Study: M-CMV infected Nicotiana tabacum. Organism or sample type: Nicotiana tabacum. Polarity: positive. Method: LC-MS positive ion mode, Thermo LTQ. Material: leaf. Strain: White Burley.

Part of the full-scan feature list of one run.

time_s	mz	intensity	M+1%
1	157.0	6.5e4	-
1	178.9	5.5e4	-
1	282.0	5.3e4	-
1	192.0	2.4e4	-
1	264.9	2.1e4	-
1	264.0	1.6e4	-
10	233.6	1.3e4	-
27	295.1	1.6e4	-
31	402.0	4.9e4	-
31	560.0	2.9e4	-
31	400.1	2.2e4	-
31	661.2	1.9e4	-
32	416.1	5.2e4	-
32	516.0	4.1e4	-
32	430.4	4.0e4	-
32	596.1	3.7e4	-
32	536.3	3.5e4	35
32	258.8	3.1e4	-
32	305.8	2.9e4	-
32	472.1	2.7e4	-
32	332.3	2.6e4	-
32	680.0	2.5e4	-
32	644.0	2.4e4	-
32	719.2	2.2e4	-
32	502.8	2.2e4	-
32	518.9	2.2e4	-
32	392.3	2.1e4	-
32	664.2	2.0e4	-
32	437.7	2.0e4	-
32	684.3	1.9e4	-
32	552.2	1.9e4	-
32	490.3	1.8e4	-
32	302.7	1.8e4	-
32	610.3	1.8e4	-
32	410.1	1.8e4	-
32	730.1	1.7e4	-
32	175.0	1.7e4	-
32	549.4	1.6e4	-
32	895.3	1.6e4	-
32	648.2	1.6e4	-
32	579.4	1.6e4	-
32	825.9	1.5e4	-
32	454.0	1.4e4	-
32	782.2	1.4e4	-
32	831.0	1.4e4	-
32	651.2	1.3e4	-
32	268.1	1.3e4	-
32	829.8	1.3e4	-
32	208.6	6.9e4	-
32	248.0	6.7e4	-
32	515.0	6.7e4	-
32	487.9	4.8e4	-
32	543.7	4.8e4	-
32	417.2	4.5e4	-
32	402.9	4.4e4	-
32	362.8	3.8e4	-
32	559.0	3.7e4	-
32	264.9	3.7e4	-
32	459.1	3.6e4	-
32	443.0	3.6e4	-
32	446.1	3.1e4	-
32	514.1	3.1e4	-
32	531.2	3.1e4	-
32	188.0	3.1e4	-
32	349.4	2.8e4	-
32	347.4	2.7e4	-
32	303.4	2.7e4	-
32	554.1	2.7e4	-
32	665.1	2.7e4	-
32	539.3	2.6e4	-
32	653.9	2.6e4	-
32	477.6	2.5e4	-
32	716.7	2.5e4	-
32	414.7	2.5e4	-
32	632.3	2.5e4	-
32	584.2	2.4e4	-
32	570.9	2.4e4	-
32	435.7	2.2e4	-
32	590.0	2.2e4	-
32	486.0	2.2e4	-
32	522.1	2.1e4	-
32	447.6	1.9e4	-
32	603.8	1.9e4	47
32	760.2	1.9e4	-
32	447.1	1.9e4	-
32	255.1	1.8e4	-
32	566.9	1.7e4	-
32	495.2	1.6e4	-
32	412.2	1.6e4	-
32	668.0	1.6e4	-
32	470.2	1.4e4	-
32	269.1	1.4e4	-
32	482.4	1.3e4	-
32	824.7	1.3e4	-
32	510.0	1.3e4	-
33	134.0	5.8e4	-
33	142.9	5.5e4	-
33	264.0	5.0e4	-
33	402.5	4.6e4	-
33	348.0	4.5e4	-
33	231.0	3.8e4	-
33	673.2	3.6e4	-
33	631.2	3.3e4	-
33	431.1	2.9e4	-
33	486.4	2.9e4	-
33	712.8	2.7e4	-
33	701.9	2.6e4	-
33	466.8	2.6e4	-
33	530.0	2.5e4	-
33	203.1	2.4e4	-
33	682.1	2.4e4	-
33	508.7	2.4e4	-
33	273.8	2.3e4	-
33	784.1	2.2e4	-
33	452.3	2.2e4	-
33	759.6	2.2e4	-
33	395.2	2.0e4	-
33	484.4	1.8e4	-
33	553.2	1.8e4	-
33	602.8	1.7e4	-
33	493.5	1.7e4	-
33	787.8	1.6e4	64
33	461.4	1.6e4	-
33	580.4	1.6e4	-
33	381.6	1.5e4	-
33	746.6	1.5e4	-
33	192.8	6.0e4	-
33	178.0	5.6e4	-
33	260.9	5.3e4	-
33	513.0	4.9e4	-
33	216.9	4.9e4	-
33	160.0	4.7e4	-
33	262.2	4.5e4	-
33	474.4	3.5e4	-
33	306.7	3.4e4	-
33	364.7	3.3e4	-
33	176.1	3.1e4	-
33	444.0	2.9e4	-
33	439.5	2.9e4	-
33	749.1	2.9e4	-
33	417.6	2.8e4	-
33	429.2	2.7e4	-
33	289.0	2.7e4	-
33	696.3	2.6e4	-
33	211.8	2.6e4	-
33	590.6	2.6e4	-
33	475.5	2.6e4	-
33	694.4	2.5e4	-
33	636.8	2.5e4	-
33	473.0	2.5e4	-
33	763.2	2.4e4	-
33	685.1	2.2e4	-
33	587.5	2.2e4	-
33	682.7	2.2e4	-
33	909.0	2.2e4	43
33	318.8	2.1e4	-
33	555.2	2.1e4	-
33	698.1	2.1e4	-
33	812.9	2.1e4	-
33	266.9	2.1e4	-
33	614.7	2.1e4	-
33	920.6	2.0e4	-
33	499.1	1.9e4	-
33	504.1	1.8e4	-
33	373.5	1.8e4	-
33	651.9	1.7e4	-
33	589.4	1.7e4	-
33	731.0	1.7e4	-
33	468.4	1.6e4	-
33	777.3	1.6e4	-
33	966.1	1.6e4	-
33	704.6	1.5e4	-
33	627.9	1.5e4	-
33	393.9	1.5e4	-
33	547.5	1.5e4	-
33	239.9	1.4e4	-
33	533.8	1.3e4	-
33	729.0	1.3e4	-
33	183.2	5.5e4	-
33	212.9	5.0e4	-
33	609.5	3.5e4	-
33	528.9	3.4e4	-
33	517.0	3.2e4	43
33	747.4	2.5e4	-
33	658.8	2.2e4	-
33	429.7	2.1e4	-
33	365.6	1.7e4	-
33	424.0	1.7e4	-
33	724.5	1.6e4	-
33	641.1	1.6e4	-
33	479.7	1.6e4	-
33	372.3	1.5e4	-
33	812.1	1.4e4	-
33	619.1	1.4e4	-
33	906.0	1.4e4	-
33	693.5	1.4e4	-
34	400.6	5.8e4	-
34	695.9	4.1e4	-
34	573.7	4.0e4	52
34	401.6	3.6e4	-
